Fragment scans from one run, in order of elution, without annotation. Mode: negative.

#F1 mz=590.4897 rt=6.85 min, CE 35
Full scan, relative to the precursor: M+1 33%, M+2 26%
81.9648  189 / 84.0534  237 / 122.1575  206 / 220.1253  211 / 285.2332  258 / 441.3703  265 / 460.5428  300 / 474.0953  220 / 519.1426  226 / 590.4880  1000

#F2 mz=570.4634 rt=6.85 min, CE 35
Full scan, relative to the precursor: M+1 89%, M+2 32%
94.8763  114 / 106.1313  124 / 227.1261  132 / 391.2317  439 / 392.2343  1000 / 475.9530  147 / 480.2957  313 / 523.2403  141 / 524.3304  742 / 554.3177  129

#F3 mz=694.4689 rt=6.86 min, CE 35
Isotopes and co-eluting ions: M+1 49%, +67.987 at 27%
93.0017  158 / 100.9328  1000 / 104.8662  195 / 115.9198  482 / 145.1702  189 / 158.9743  790 / 202.7881  190 / 234.1661  181 / 256.1891  169 / 265.9295  160 / 294.7239  181 / 314.0518  171 / 344.8197  172 / 560.9390  213 / 576.1953  174 / 630.3256  182 / 631.7900  220 / 684.0068  188

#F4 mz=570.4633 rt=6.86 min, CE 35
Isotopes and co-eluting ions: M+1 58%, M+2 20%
146.1724  257 / 200.0294  292 / 245.1430  284 / 263.9156  250 / 302.8558  259 / 394.2299  350 / 520.2116  296 / 526.3355  1000

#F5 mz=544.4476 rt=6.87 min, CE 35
73.0686  50 / 75.0535  44 / 82.9993  50 / 125.9089  53 / 157.9071  55 / 170.1868  51 / 216.1174  47 / 239.0606  57 / 375.2373  94 / 378.6746  49 / 380.7607  58 / 391.2316  66 / 393.9050  64 / 447.0280  51 / 447.4704  57 / 462.2835  132 / 480.2954  660 / 498.3061  1000 / 544.4406  74

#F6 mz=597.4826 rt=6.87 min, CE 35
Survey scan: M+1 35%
89.9262  398 / 91.9021  480 / 104.8923  438 / 307.8528  419 / 324.2821  434 / 398.2212  380 / 423.9117  398 / 454.9518  506 / 463.9723  427 / 552.4966  1000

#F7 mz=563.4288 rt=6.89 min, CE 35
97.0598  292 / 100.9330  557 / 112.0207  261 / 139.0756  535 / 158.9745  513 / 165.8641  309 / 352.7256  269 / 563.4303  1000

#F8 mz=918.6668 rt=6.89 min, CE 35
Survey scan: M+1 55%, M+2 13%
96.9594  21 / 102.0769  26 / 106.0738  7 / 197.1119  12 / 207.9713  11 / 219.7992  10 / 296.8970  13 / 306.1429  11 / 338.7269  12 / 514.7307  12 / 634.4327  39 / 635.4169  42 / 662.4270  98 / 884.1873  14 / 918.6660  1000

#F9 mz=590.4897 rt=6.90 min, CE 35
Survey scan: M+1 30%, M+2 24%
83.8802  703 / 85.9521  698 / 116.8411  720 / 217.1207  757 / 250.0223  674 / 280.1962  847 / 426.0468  802 / 457.7641  847 / 590.4905  1000

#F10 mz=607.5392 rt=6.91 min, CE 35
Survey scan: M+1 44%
102.0580  530 / 152.0699  548 / 158.9755  658 / 243.0110  551 / 261.1730  511 / 499.5452  540 / 561.5341  1000

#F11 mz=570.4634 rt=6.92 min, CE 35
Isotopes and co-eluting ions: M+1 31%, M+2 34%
92.9840  135 / 100.8743  142 / 190.7724  152 / 253.9931  147 / 274.2853  138 / 309.9678  169 / 391.2321  472 / 392.2343  1000 / 480.2970  292 / 524.3312  544

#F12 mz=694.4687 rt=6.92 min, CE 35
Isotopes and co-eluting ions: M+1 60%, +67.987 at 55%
100.9327  627 / 104.8492  216 / 110.1145  212 / 112.9845  211 / 115.9198  646 / 145.9614  229 / 155.0137  217 / 158.9742  1000 / 229.0125  237 / 262.8714  236 / 539.9234  253 / 648.5356  348

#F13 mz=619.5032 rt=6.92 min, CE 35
91.9669  357 / 222.2428  323 / 257.9417  406 / 377.7548  354 / 450.0412  365 / 487.8153  381 / 538.1714  357 / 573.3487  414 / 573.4698  1000 / 575.1650  330 / 610.0993  372

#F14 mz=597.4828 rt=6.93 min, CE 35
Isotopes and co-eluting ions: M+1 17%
135.0852  488 / 145.1113  364 / 385.8246  396 / 489.3049  411 / 535.2336  490 / 552.4991  1000

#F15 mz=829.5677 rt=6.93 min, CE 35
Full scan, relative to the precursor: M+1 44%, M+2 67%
91.0778  253 / 96.8686  332 / 112.9851  417 / 122.1567  381 / 218.2687  437 / 295.0441  527 / 309.1699  507 / 337.6932  526 / 369.7744  522 / 423.8319  494 / 435.0860  574 / 549.4043  540 / 585.6749  584 / 639.0995  584 / 769.5560  1000

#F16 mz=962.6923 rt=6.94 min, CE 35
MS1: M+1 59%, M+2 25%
96.9594  15 / 99.1167  10 / 106.9654  18 / 106.9689  29 / 320.8484  24 / 392.8722  22 / 482.0737  21 / 661.4323  40 / 663.4470  27 / 706.4537  181 / 721.6784  22 / 828.6236  25 / 917.6765  35 / 962.6923  1000

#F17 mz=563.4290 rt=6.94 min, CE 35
112.9850  721 / 116.9969  550 / 139.0756  1000 / 158.9744  715 / 320.9118  633 / 350.7194  674 / 402.9387  542 / 448.1419  565 / 494.3406  612 / 563.4306  721

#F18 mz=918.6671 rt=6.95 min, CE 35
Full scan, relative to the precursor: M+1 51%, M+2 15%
104.9018  34 / 134.8586  39 / 207.9022  36 / 519.2573  42 / 634.4324  53 / 635.4167  56 / 662.4267  72 / 869.9957  51 / 896.9080  52 / 918.6669  1000

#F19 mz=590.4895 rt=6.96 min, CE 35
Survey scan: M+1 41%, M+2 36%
107.0675  243 / 140.9153  220 / 339.9438  236 / 374.3713  213 / 386.2874  280 / 446.9881  240 / 590.4896  1000

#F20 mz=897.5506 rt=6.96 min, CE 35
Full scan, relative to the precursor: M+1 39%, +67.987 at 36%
96.9026  409 / 102.1269  734 / 112.9848  1000 / 122.0602  511 / 132.0646  663 / 163.9771  630 / 220.1476  795 / 226.7699  698 / 242.8060  854 / 326.9766  871 / 360.7125  758 / 366.2140  888 / 440.7578  877 / 723.2104  964 / 765.0419  865 / 895.0111  887

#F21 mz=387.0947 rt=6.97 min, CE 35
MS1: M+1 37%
119.0691  820 / 123.1543  739 / 129.9441  817 / 149.0083  1000 / 158.1054  867 / 165.0399  766 / 250.0659  796 / 306.7450  777 / 312.6962  900 / 383.7931  930

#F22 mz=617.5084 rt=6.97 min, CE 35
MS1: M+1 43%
120.9569  67 / 250.8615  81 / 258.8212  67 / 355.0789  63 / 369.3100  72 / 375.2395  152 / 376.2401  83 / 463.2874  124 / 480.2950  358 / 481.2971  1000 / 555.3173  96 / 571.3470  856

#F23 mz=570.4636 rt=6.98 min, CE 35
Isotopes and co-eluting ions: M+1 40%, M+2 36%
108.0018  173 / 132.9558  160 / 178.9776  161 / 186.1169  221 / 223.1351  178 / 243.8908  164 / 331.8755  198 / 391.2324  515 / 392.2344  1000 / 478.4854  216 / 480.2970  213 / 524.3306  951 / 546.8027  205

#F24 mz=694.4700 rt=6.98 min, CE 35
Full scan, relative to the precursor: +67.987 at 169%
95.0864  448 / 100.9331  521 / 185.9720  505 / 201.9488  526 / 293.7137  515 / 334.7830  567 / 580.4664  637 / 648.3395  673 / 648.5334  1000

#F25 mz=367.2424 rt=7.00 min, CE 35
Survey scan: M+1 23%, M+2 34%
96.0917  172 / 101.0929  180 / 150.8124  224 / 176.0618  193 / 196.0940  176 / 199.0447  367 / 224.0759  593 / 238.9149  197 / 296.0972  742 / 324.0916  1000

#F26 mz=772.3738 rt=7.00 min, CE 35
100.9329  211 / 115.9200  181 / 136.1451  50 / 152.9561  56 / 158.9744  209 / 210.0505  77 / 226.8043  64 / 242.9824  61 / 288.2664  68 / 353.8523  71 / 375.2382  97 / 423.4202  74 / 449.7411  64 / 462.2847  779 / 523.8738  65 / 594.3806  1000 / 647.7149  63 / 726.4780  533

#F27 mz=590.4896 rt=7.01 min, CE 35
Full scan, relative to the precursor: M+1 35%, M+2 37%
90.9256  436 / 134.8857  428 / 145.8468  465 / 188.8747  422 / 590.4905  1000

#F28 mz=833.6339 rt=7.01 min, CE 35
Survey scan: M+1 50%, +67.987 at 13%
92.0296  41 / 111.1466  56 / 129.8726  56 / 130.0863  75 / 141.8362  61 / 142.0321  46 / 190.7741  50 / 190.8307  56 / 313.2319  61 / 341.7296  60 / 425.2725  131 / 479.5101  65 / 530.4662  427 / 548.4771  292 / 553.4122  75 / 578.4875  161 / 630.9874  76 / 655.5491  102 / 787.4410  83 / 787.6288  1000

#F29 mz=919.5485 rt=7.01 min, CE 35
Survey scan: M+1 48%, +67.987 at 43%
241.0105  109 / 255.1204  40 / 255.2314  184 / 297.2780  204 / 332.4142  44 / 362.0712  53 / 741.6006  107 / 748.0380  46 / 851.5609  1000

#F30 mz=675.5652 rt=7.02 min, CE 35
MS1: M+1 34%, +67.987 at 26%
104.9029  83 / 131.0820  170 / 162.8602  89 / 177.1507  92 / 192.8744  92 / 268.1398  96 / 284.2166  117 / 339.7635  103 / 349.3203  210 / 393.3105  1000 / 417.3024  96 / 580.0244  95 / 675.5635  358

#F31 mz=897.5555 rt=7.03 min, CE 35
105.9703  300 / 109.9781  285 / 133.0597  462 / 138.8509  446 / 203.8217  581 / 215.1255  605 / 297.7263  515 / 359.8303  601 / 409.8264  633 / 475.2544  568 / 529.5219  596 / 629.3264  714 / 719.3726  1000 / 761.4197  658

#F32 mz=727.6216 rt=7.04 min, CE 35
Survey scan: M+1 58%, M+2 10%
112.9858  154 / 135.9028  49 / 150.0682  102 / 179.1078  47 / 263.8027  47 / 432.3613  61 / 446.3783  190 / 447.3853  1000 / 524.5589  46 / 609.7968  43 / 644.3640  45 / 727.6200  59

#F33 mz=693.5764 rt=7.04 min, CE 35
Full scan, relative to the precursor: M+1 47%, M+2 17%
92.1203  52 / 113.8492  46 / 131.0818  83 / 136.1241  47 / 146.9065  51 / 154.8351  47 / 245.9880  46 / 297.2415  417 / 351.3361  171 / 363.3572  49 / 395.3255  1000 / 627.7581  48 / 629.3230  57 / 629.5189  150 / 630.8350  48 / 647.3382  56 / 647.5305  262 / 693.5739  224

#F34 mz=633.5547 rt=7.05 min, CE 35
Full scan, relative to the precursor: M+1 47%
81.1126  1000 / 115.9345  729 / 126.8877  775 / 239.9770  786 / 432.3534  904 / 625.0099  809

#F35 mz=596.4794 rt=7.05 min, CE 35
76.6851  90 / 77.6452  82 / 88.4791  82 / 89.2884  84 / 91.1612  99 / 92.6373  82 / 105.3584  85 / 127.1424  100 / 166.2304  81 / 171.6853  85 / 173.4076  1000 / 177.9972  85 / 222.4397  89 / 251.6552  93 / 394.5159  96 / 581.2422  83

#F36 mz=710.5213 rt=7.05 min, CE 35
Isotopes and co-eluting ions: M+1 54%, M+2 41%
102.0415  78 / 112.9853  106 / 138.0675  256 / 180.0780  918 / 193.8323  77 / 222.0886  508 / 272.7475  72 / 367.3197  76 / 430.3083  127 / 448.3187  465 / 650.5456  79 / 674.5501  1000

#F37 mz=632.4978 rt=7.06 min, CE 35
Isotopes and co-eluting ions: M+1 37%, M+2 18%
120.0949  289 / 124.9817  222 / 166.9900  230 / 285.1894  245 / 403.2814  295 / 586.4859  838 / 632.4974  1000

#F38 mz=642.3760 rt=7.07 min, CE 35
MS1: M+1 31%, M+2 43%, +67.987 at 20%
108.9193  168 / 112.8449  146 / 204.8713  125 / 399.1361  161 / 419.2193  140 / 451.3032  140 / 465.2715  446 / 507.3168  382 / 597.3677  1000

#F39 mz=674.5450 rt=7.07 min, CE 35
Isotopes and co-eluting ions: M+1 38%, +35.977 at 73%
100.9553  79 / 113.8642  74 / 138.0664  377 / 147.0014  79 / 180.0768  1000 / 222.0871  626 / 325.9319  90 / 388.2958  98 / 418.2429  99 / 448.3161  728 / 474.8446  81 / 499.3010  78 / 529.1010  87 / 668.4765  84 / 674.5442  798

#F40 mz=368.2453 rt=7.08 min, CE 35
61.9569  172 / 81.0419  136 / 117.9627  154 / 130.1535  150 / 183.0494  350 / 199.0443  286 / 224.0759  1000 / 268.0652  369 / 296.0964  667 / 324.0917  867 / 333.2871  186

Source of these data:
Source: Homo sapiens
MS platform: Obitrap ID-X Tribrid
Clinical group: deceased body donor
Decomposition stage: Skeletonised
Material: tibial bone
Time: 219 days post-mortem
Method: HILIC, negative ESI, metabolomics
Title: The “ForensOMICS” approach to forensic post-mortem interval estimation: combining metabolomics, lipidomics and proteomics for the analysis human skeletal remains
